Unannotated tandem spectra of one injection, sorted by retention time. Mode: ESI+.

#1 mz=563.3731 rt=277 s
> 563.3751;100
> 561.3499;8
> 561.2706;5
> 560.4695;2
> 558.3037;2
> 516.9836;3
> 467.1374;3
> 421.2248;3
> 415.2307;3
> 393.2077;3
> 391.1202;3
> 381.2994;3
> 373.2017;2
> 369.1821;3
> 349.1686;2
> 343.9679;3
> 337.1059;9
> 334.1966;3
> 323.1899;5
> 297.1570;2
> 291.1128;2
> 270.9780;3
> 266.1190;3
> 261.1221;2
> 255.0905;3
> 251.1289;3
> 247.0924;3
> 235.1352;2
> 233.0824;2
> 232.0665;3
> 227.1306;3
> 183.1065;2
> 175.0739;2
> 142.9405;3
> 129.0544;4
> 121.1026;4

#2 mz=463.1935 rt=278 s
> 463.1956;100
> 455.2123;5
> 446.3413;3
> 426.1241;3
> 417.1659;3
> 407.2243;3
> 369.1943;3
> 361.0997;4
> 348.1313;3
> 347.1119;9
> 343.1770;3
> 330.0787;3
> 321.1056;3
> 309.1000;3
> 293.1438;3
> 289.1371;3
> 277.1873;3
> 269.9186;3
> 263.9567;4
> 253.1031;3
> 245.1436;4
> 242.1941;3
> 239.1373;3
> 237.2224;4
> 227.1277;3
> 225.0494;3
> 217.1463;3
> 192.8863;3
> 184.1189;3
> 154.9452;3
> 148.0832;2
> 143.1042;4
> 136.0835;3
> 97.1044;3
> 97.0621;3
> 83.0458;3

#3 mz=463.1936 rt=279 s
> 463.1921;100
> 461.2516;6
> 461.1989;7
> 461.1102;5
> 460.3290;7
> 442.0917;6
> 430.1554;4
> 408.2974;4
> 372.9675;4
> 354.1218;5
> 353.1894;4
> 348.1215;7
> 347.1492;4
> 347.1127;10
> 345.1516;4
> 333.2059;4
> 299.2505;4
> 295.1472;6
> 293.0853;5
> 287.0591;7
> 283.1973;5
> 279.2063;5
> 278.2093;4
> 273.1068;5
> 261.0873;5
> 255.1596;4
> 253.2590;5
> 236.1428;5
> 231.1249;4
> 221.1379;4
> 189.1117;4
> 161.1327;4
> 160.9925;4
> 155.0982;4
> 125.0974;7
> 89.0345;4

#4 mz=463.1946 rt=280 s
> 463.1957;100
> 461.2941;4
> 461.2491;6
> 444.2334;3
> 389.2076;4
> 387.2096;4
> 356.1013;3
> 349.1084;5
> 348.1182;6
> 347.1410;5
> 347.1099;9
> 345.2437;4
> 321.6622;4
> 317.2243;4
> 312.1463;5
> 292.0818;4
> 279.1972;8
> 279.1205;3
> 275.1719;4
> 269.1802;3
> 263.2315;4
> 259.1572;3
> 255.1472;4
> 245.1276;8
> 235.1688;3
> 223.1514;4
> 195.1141;4
> 191.1458;4
> 189.0017;4
> 188.1180;3
> 163.1162;6
> 151.1126;7
> 133.1000;7
> 125.0953;3
> 125.0762;3
> 102.0911;5

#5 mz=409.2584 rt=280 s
> 409.2538;100
> 407.2365;9
> 405.2007;4
> 402.2308;7
> 401.0714;4
> 393.2552;4
> 392.1870;4
> 391.2107;8
> 391.1585;4
> 390.3103;4
> 390.2009;3
> 367.2350;4
> 367.1714;4
> 351.2000;3
> 347.1627;4
> 340.8318;3
> 332.9414;4
> 317.1783;5
> 303.1277;3
> 299.1063;3
> 293.1364;4
> 281.1956;3
> 269.1185;3
> 243.1430;3
> 234.9991;3
> 230.0522;3
> 225.0205;4
> 221.1540;3
> 221.0934;4
> 189.0588;3
> 169.0169;4
> 153.0654;3
> 135.0826;3
> 105.0391;5
> 97.0662;5
> 91.9771;5

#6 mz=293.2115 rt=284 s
> 293.2136;75
> 291.1941;9
> 284.1219;6
> 277.2576;6
> 276.2048;12
> 275.2035;100
> 275.0754;6
> 260.1491;6
> 257.1857;11
> 235.0911;7
> 229.1912;7
> 219.1206;6
> 215.1487;7
> 190.9695;8
> 189.1175;19
> 187.1138;6
> 179.1035;7
> 175.1098;14
> 171.0989;11
> 165.0890;10
> 159.1183;8
> 151.1059;11
> 149.0984;17
> 145.0984;7
> 144.0794;6
> 136.0812;7
> 133.1023;9
> 123.1093;7
> 123.0835;13
> 123.0369;5
> 107.0468;6
> 105.0330;6
> 93.0797;9
> 93.0664;5
> 91.0586;7
> 85.0647;16

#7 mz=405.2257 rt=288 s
> 405.2257;100
> 402.7413;10
> 387.2626;10
> 387.2022;7
> 381.6740;8
> 368.1438;9
> 359.2136;9
> 352.2658;14
> 351.2584;15
> 335.0252;8
> 324.2157;7
> 308.1683;8
> 287.1525;9
> 279.2193;8
> 271.1170;14
> 269.1784;7
> 249.1467;8
> 229.1438;24
> 229.0824;10
> 228.1254;7
> 228.0896;8
> 227.1302;9
> 225.1095;8
> 219.0999;8
> 193.1619;9
> 174.1212;9
> 167.0697;7
> 163.0744;10
> 149.0629;10
> 135.1203;8
> 123.0837;8
> 109.1023;10
> 107.0841;8
> 105.0337;20
> 99.9265;10
> 98.1036;8

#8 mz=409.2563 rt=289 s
> 409.2566;100
> 407.2445;5
> 407.2090;6
> 407.1684;7
> 398.2986;3
> 393.3226;4
> 385.1870;5
> 375.3085;3
> 374.2765;3
> 347.2183;5
> 315.1629;4
> 309.2139;4
> 305.1357;4
> 295.1273;3
> 289.0514;5
> 286.9992;5
> 279.2352;4
> 275.0753;3
> 273.2234;5
> 271.0329;4
> 263.1702;3
> 257.0366;4
> 249.1431;7
> 243.0788;4
> 227.0677;4
> 216.0807;4
> 215.0229;4
> 195.1263;6
> 187.1132;6
> 157.8447;4
> 153.0736;5
> 149.0562;9
> 125.0957;3
> 111.1183;6
> 95.0860;4
> 93.0690;4

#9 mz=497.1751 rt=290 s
> 495.3084;100
> 495.2144;100
> 495.1750;51
> 479.3092;39
> 471.1691;54
> 471.0867;42
> 463.4638;42
> 458.8398;34
> 452.2710;43
> 451.0517;40
> 450.1741;35
> 403.2472;38
> 385.3267;35
> 334.2560;46
> 331.1603;59
> 324.8549;37
> 309.2005;46
> 302.9986;37
> 297.1585;39
> 283.1799;68
> 283.1333;37
> 269.1368;34
> 263.0840;46
> 261.1157;65
> 253.0830;38
> 233.0825;43
> 225.0812;43
> 209.1495;33
> 207.1068;38
> 201.1615;33
> 193.0883;33
> 187.0962;35
> 186.2043;38
> 183.0590;37
> 133.0900;47
> 116.9821;47

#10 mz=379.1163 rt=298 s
> 379.1180;100
> 377.1866;9
> 370.0965;4
> 361.1964;5
> 361.1664;5
> 356.1903;7
> 342.1454;5
> 332.1784;6
> 327.1608;6
> 319.1407;8
> 318.1776;9
> 315.1083;5
> 314.1397;5
> 299.1363;5
> 292.2425;7
> 289.2091;6
> 277.1390;5
> 261.0728;9
> 257.1278;4
> 257.0817;7
> 255.0862;8
> 247.1308;14
> 231.0689;5
> 225.1910;4
> 207.1352;6
> 203.1072;6
> 195.1220;5
> 175.1069;5
> 174.0889;7
> 151.0768;4
> 149.0176;6
> 131.0853;5
> 129.0653;6
> 105.0301;5
> 97.0681;7
> 79.0518;9

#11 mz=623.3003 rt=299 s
> 623.3021;100
> 621.4158;51
> 621.3183;11
> 620.3849;10
> 598.1558;8
> 524.3010;11
> 521.2756;9
> 479.9473;7
> 467.8775;8
> 467.3302;9
> 465.2398;15
> 435.1431;10
> 413.2210;9
> 381.2325;8
> 372.0588;7
> 369.1798;10
> 343.1721;8
> 338.1026;9
> 337.1032;29
> 335.2244;11
> 325.1926;8
> 316.2660;7
> 307.1897;21
> 290.0032;8
> 263.2116;9
> 247.1397;15
> 230.1935;9
> 223.1002;8
> 215.0264;8
> 167.1074;8
> 167.0745;8
> 165.0758;8
> 157.0848;8
> 139.0713;13
> 136.9284;7
> 125.0874;7

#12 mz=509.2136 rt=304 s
> 509.2143;100
> 507.2985;17
> 495.2855;5
> 483.7493;5
> 476.6979;6
> 463.0339;4
> 428.1758;5
> 426.3917;5
> 412.4713;7
> 361.1941;4
> 353.2545;5
> 343.1284;6
> 337.0714;6
> 306.1436;5
> 305.1790;5
> 305.0859;5
> 279.1982;7
> 269.1659;4
> 263.1703;7
> 252.1581;5
> 251.1255;7
> 249.1257;4
> 244.9761;6
> 224.1647;5
> 221.1652;6
> 219.0943;5
> 193.0880;5
> 185.0879;5
> 180.0641;4
> 169.1123;5
> 157.0630;5
> 156.0275;5
> 151.1170;4
> 135.0842;4
> 113.0020;4
> 107.0854;10

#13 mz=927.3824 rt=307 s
> 927.3829;100
> 924.0243;19
> 923.4419;3
> 923.0147;57
> 922.8279;5
> 869.3583;4
> 868.3828;9
> 867.3684;20
> 807.3412;8
> 807.2654;3
> 791.9883;3
> 789.9903;3
> 748.3150;3
> 747.3424;4
> 739.7557;4
> 687.2914;5
> 678.9870;3
> 672.2487;3
> 641.1202;3
> 567.2637;9
> 519.2965;4
> 507.2374;4
> 453.9433;3
> 447.2163;4
> 365.2106;8
> 305.1890;13
> 283.1743;4
> 247.9299;4
> 247.1510;5
> 204.1035;3
> 181.1060;3
> 169.1075;3
> 166.0766;4
> 165.0686;6
> 161.0966;3
> 160.0871;4

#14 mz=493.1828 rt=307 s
> 493.1847;100
> 491.3003;14
> 491.2366;7
> 488.0803;7
> 477.3109;7
> 461.1188;6
> 457.3090;5
> 449.0515;5
> 438.0214;4
> 435.1346;5
> 391.4812;6
> 370.1942;5
> 357.2012;6
> 339.1399;7
> 334.1513;11
> 334.1094;5
> 332.0462;5
> 323.2007;7
> 308.1663;5
> 296.1205;6
> 283.1530;7
> 278.0381;5
> 271.2047;5
> 255.0967;6
> 247.0739;9
> 237.1306;4
> 231.0960;5
> 209.0768;4
> 195.1021;5
> 185.1318;4
> 163.1522;5
> 163.0771;5
> 149.0595;10
> 99.0674;5
> 83.0834;4
> 83.0310;5

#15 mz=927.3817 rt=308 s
> 927.3812;100
> 925.0212;6
> 924.0083;28
> 923.9312;5
> 923.0106;53
> 869.3477;6
> 868.3611;13
> 867.3587;24
> 808.3406;4
> 807.3411;11
> 791.9931;4
> 790.9676;5
> 747.3060;6
> 687.2994;7
> 679.9789;5
> 678.9586;5
> 677.9773;8
> 627.2752;12
> 511.2351;5
> 507.2187;4
> 492.5091;4
> 394.2247;4
> 366.2145;7
> 365.2124;8
> 306.1961;4
> 255.1456;6
> 250.9179;5
> 248.9132;5
> 247.0852;7
> 211.1497;4
> 181.1031;10
> 169.0965;5
> 167.0883;4
> 155.0865;6
> 153.0760;5
> 137.0982;7

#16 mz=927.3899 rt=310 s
> 927.3834;100
> 924.0193;13
> 923.0057;63
> 868.3936;5
> 867.3527;9
> 807.3516;9
> 790.9694;4
> 789.9860;4
> 747.3221;16
> 745.2792;4
> 687.2885;5
> 685.0497;6
> 677.9579;4
> 628.2814;4
> 590.6511;4
> 567.2535;7
> 504.7671;4
> 451.0521;4
> 383.2264;4
> 371.2054;4
> 365.2160;4
> 365.1620;4
> 341.1567;4
> 335.2143;4
> 305.2020;4
> 300.1064;4
> 249.1601;4
> 246.9218;5
> 221.1215;6
> 185.1325;6
> 167.0849;6
> 135.0834;4
> 133.0626;5
> 121.0731;4
> 117.9965;4
> 94.0728;3

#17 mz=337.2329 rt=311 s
> 337.2343;57
> 335.2197;100
> 334.8916;3
> 268.0599;3
> 245.1348;4
> 231.1815;3
> 204.7972;5
> 188.2367;4
> 163.0420;4
> 147.0704;5
> 144.9929;3

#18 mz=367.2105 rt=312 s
> 367.2136;33
> 365.2242;13
> 365.1360;100

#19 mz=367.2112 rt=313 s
> 367.2108;28
> 365.2098;10
> 365.1349;100
> 311.1251;4
> 307.1176;3
> 302.2190;3
> 264.0679;4
> 255.1564;4
> 219.1819;3
> 211.1005;6
> 209.0832;3
> 149.0930;3
> 118.0021;4
> 110.8956;3

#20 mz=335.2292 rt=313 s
> 333.2117;56
> 333.0991;11
> 330.0134;13
> 326.1401;17
> 325.1357;13
> 323.0487;11
> 319.2329;27
> 317.2115;20
> 316.1678;17
> 315.3294;11
> 300.2305;14
> 296.7874;18
> 294.2448;21
> 286.7196;16
> 282.9988;12
> 281.2383;12
> 277.1998;13
> 272.1013;21
> 262.2289;12
> 247.0580;16
> 235.9727;11
> 229.0780;11
> 227.2427;18
> 207.1004;12
> 193.0913;11
> 189.9727;15
> 189.1327;23
> 159.1101;12
> 151.1111;11
> 150.0633;41
> 149.0629;100
> 140.0473;13
> 120.0524;12
> 95.0863;13
> 84.0770;14
> 81.0689;14

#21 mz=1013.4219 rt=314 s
> 1013.4136;100
> 1011.5937;6
> 1011.5379;4
> 954.4293;5
> 954.3870;7
> 953.4095;18
> 894.3629;6
> 893.3887;9
> 833.3668;10
> 745.4900;4
> 714.3309;6
> 703.4260;6
> 653.3015;4
> 620.2173;5
> 619.2194;15
> 617.3113;4
> 593.2604;4
> 533.2629;9
> 511.2834;4
> 467.1597;4
> 451.2448;9
> 415.2794;7
> 408.2550;4
> 391.2253;12
> 371.2097;5
> 369.1980;4
> 331.2149;8
> 311.1272;11
> 261.1010;4
> 194.0954;4
> 187.1091;7
> 179.0823;4
> 175.1108;5
> 169.0980;4
> 157.1006;5
> 131.0867;4

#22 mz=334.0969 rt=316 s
> 334.0974;26
> 215.0234;4
> 150.0636;14
> 149.0600;100
> 105.0337;11

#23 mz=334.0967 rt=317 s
> 334.0970;26
> 215.0226;4
> 197.0121;3
> 150.0630;15
> 149.0598;100
> 105.0333;12

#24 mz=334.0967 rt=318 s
> 334.0974;34
> 215.0245;5
> 197.0136;5
> 150.0633;13
> 149.0599;100
> 105.0335;17

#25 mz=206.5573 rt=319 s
> 198.0149;6
> 197.0146;11
> 195.0508;12
> 179.0023;3
> 167.0181;4
> 165.1123;10
> 160.9784;5
> 150.9825;8
> 150.0537;4
> 106.0363;5
> 105.0331;100
> 95.0468;3
> 77.0373;9

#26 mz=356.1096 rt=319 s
> 356.1117;24
> 348.2593;4
> 339.2725;7
> 337.2278;5
> 319.2328;4
> 311.0830;4
> 285.0746;3
> 269.1885;3
> 257.2298;4
> 215.1803;7
> 215.0264;11
> 189.1645;6
> 181.1198;5
> 179.0045;6
> 161.1313;7
> 149.1340;4
> 149.0603;100
> 145.0979;3
> 135.1183;6
> 133.1007;5
> 121.1025;3
> 115.0765;3
> 109.1035;4
> 107.0821;4
> 105.0339;14
> 81.0695;3

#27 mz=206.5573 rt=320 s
> 205.0169;3
> 204.0526;9
> 197.7939;8
> 197.0102;37
> 195.0487;26
> 195.0168;5
> 191.1256;7
> 179.0006;13
> 166.1026;5
> 165.1172;10
> 160.9912;10
> 156.0931;7
> 153.0891;4
> 150.9828;11
> 148.0859;13
> 147.9631;4
> 124.0873;4
> 106.0371;20
> 105.0713;6
> 105.0331;100
> 95.0473;5
> 93.0642;4
> 84.0469;6

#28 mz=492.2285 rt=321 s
> 476.1050;4
> 475.1038;6
> 371.0867;7
> 355.2233;4
> 335.6734;11
> 335.1697;25
> 335.1043;10
> 334.0970;100
> 285.0641;3
> 215.0230;8
> 197.0137;9
> 184.0726;5
> 179.0038;3
> 160.9906;6
> 149.0596;19
> 105.0329;12

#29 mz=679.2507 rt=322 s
> 677.4478;5
> 366.1399;19
> 365.1362;100
> 365.0823;3
> 338.1082;6
> 337.1039;59

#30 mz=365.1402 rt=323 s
> 365.1353;100
> 363.2568;3
> 363.2183;4
> 363.1834;2
> 348.7123;5
> 345.0363;3
> 341.9126;2
> 335.7224;2
> 333.2003;2
> 327.1902;2
> 307.1057;2
> 299.0981;2
> 295.1244;4
> 287.2142;4
> 249.1418;2
> 246.1939;2
> 243.0982;3
> 235.1722;3
> 215.0870;2
> 197.0132;2
> 190.0772;2
> 189.0552;2
> 180.9955;2
> 179.0739;2
> 179.0020;2
> 177.1718;3
> 175.1097;2
> 174.1554;3
> 163.0770;3
> 149.1369;2
> 143.0889;2
> 139.0175;2
> 124.0064;2
> 112.1204;3
> 105.0325;2
> 98.9836;3

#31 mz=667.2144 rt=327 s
> 353.0966;7
> 339.2487;5
> 338.2396;6
> 338.1077;18
> 337.2341;14
> 337.1048;100
> 233.0793;5

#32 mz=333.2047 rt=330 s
> 333.2035;56
> 331.2243;4
> 331.1750;12
> 279.2280;3
> 275.1003;3
> 206.0802;5
> 184.0754;3
> 150.0618;11
> 149.0596;100
> 125.0984;3
> 121.0325;10
> 105.0338;12

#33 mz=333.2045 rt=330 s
> 333.2036;50
> 151.0674;3
> 150.0620;11
> 149.0600;100
> 105.0314;5

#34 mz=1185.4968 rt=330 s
> 1185.4957;100
> 1126.4720;7
> 1125.4738;16
> 1123.1945;2
> 1066.4683;10
> 1065.4619;6
> 1006.4291;4
> 1005.4453;5
> 946.4036;4
> 945.4075;2
> 885.3915;7
> 840.8502;3
> 825.3597;3
> 813.0121;2
> 765.6633;3
> 765.3527;4
> 705.3164;3
> 700.4247;3
> 645.3108;5
> 573.4909;2
> 565.3464;2
> 518.3095;2
> 504.2894;3
> 443.2655;3
> 420.8300;4
> 303.2296;2
> 273.1682;2
> 254.2005;2
> 228.0949;2
> 216.0892;3
> 215.1132;2
> 189.1194;3
> 178.0747;3
> 175.1126;4
> 169.1042;4
> 167.0854;2

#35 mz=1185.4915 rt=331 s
> 1185.4924;100
> 1169.6533;3
> 1127.4917;3
> 1126.4728;12
> 1125.4624;13
> 1068.4692;3
> 1066.4542;4
> 1065.4567;15
> 1006.4339;4
> 1005.4376;13
> 945.4005;3
> 921.5226;3
> 917.4188;3
> 885.3807;3
> 871.0864;3
> 849.8180;3
> 826.3751;3
> 825.3574;5
> 766.3299;3
> 765.3427;6
> 712.3265;3
> 645.3309;4
> 637.6989;3
> 607.2569;3
> 601.1499;3
> 508.1259;3
> 443.2689;3
> 355.2101;3
> 337.1042;3
> 282.1599;3
> 262.1773;5
> 243.1217;3
> 229.1138;3
> 213.1209;3
> 209.0872;3
> 173.0961;7

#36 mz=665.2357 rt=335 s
> 353.1282;4
> 352.1240;24
> 351.1216;100
> 351.0712;3
> 338.1068;8
> 337.1054;42

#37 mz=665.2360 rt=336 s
> 353.1289;6
> 352.1237;25
> 351.1215;100
> 338.1114;20
> 337.1062;82

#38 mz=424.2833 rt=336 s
> 424.2783;100
> 406.2693;11
> 388.1940;8
> 377.1738;7
> 367.1523;7
> 359.2173;7
> 350.2498;25
> 336.0226;9
> 330.6935;7
> 327.2767;7
> 326.2754;7
> 293.2577;8
> 289.0940;14
> 282.2768;12
> 270.8788;7
> 270.2801;11
> 268.0486;7
> 265.2519;33
> 264.2662;10
> 254.2800;7
> 252.2692;47
> 237.0495;7
> 209.1318;8
> 205.0507;6
> 201.1536;7
> 187.1482;9
> 182.0541;7
> 155.0048;6
> 154.9604;9
> 152.9930;7
> 141.0852;7
> 133.0890;8
> 123.1111;6
> 114.0334;11
> 98.9850;8
> 89.0575;6

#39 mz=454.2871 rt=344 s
> 452.7650;9
> 451.2666;10
> 441.1396;10
> 434.2882;7
> 425.1450;8
> 393.2378;9
> 391.1428;8
> 364.2315;8
> 358.1661;8
> 357.1673;11
> 357.1437;14
> 338.2442;8
> 321.7278;8
> 317.1654;8
> 314.2794;12
> 313.7772;8
> 313.2723;100
> 282.2765;13
> 248.2289;9
> 239.2405;17
> 232.0961;9
> 229.0453;20
> 223.0921;11
> 216.0592;10
> 198.0559;7
> 187.1547;8
> 180.1503;9
> 161.0185;8
> 158.1075;9
> 155.0102;21
> 147.1151;8
> 135.1190;7
> 128.0350;10
> 121.1000;10
> 109.0553;9
> 98.0966;11

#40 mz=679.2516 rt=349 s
> 366.1393;17
> 365.1360;61
> 338.1068;19
> 337.1047;100
> 335.2205;3

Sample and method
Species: Homo sapiens
Mass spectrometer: maXis
Preparation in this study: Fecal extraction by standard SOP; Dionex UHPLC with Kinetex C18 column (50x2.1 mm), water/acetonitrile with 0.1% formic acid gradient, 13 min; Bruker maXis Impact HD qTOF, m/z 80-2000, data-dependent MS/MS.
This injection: material: feces
Study: Danone fermentation study
Accession: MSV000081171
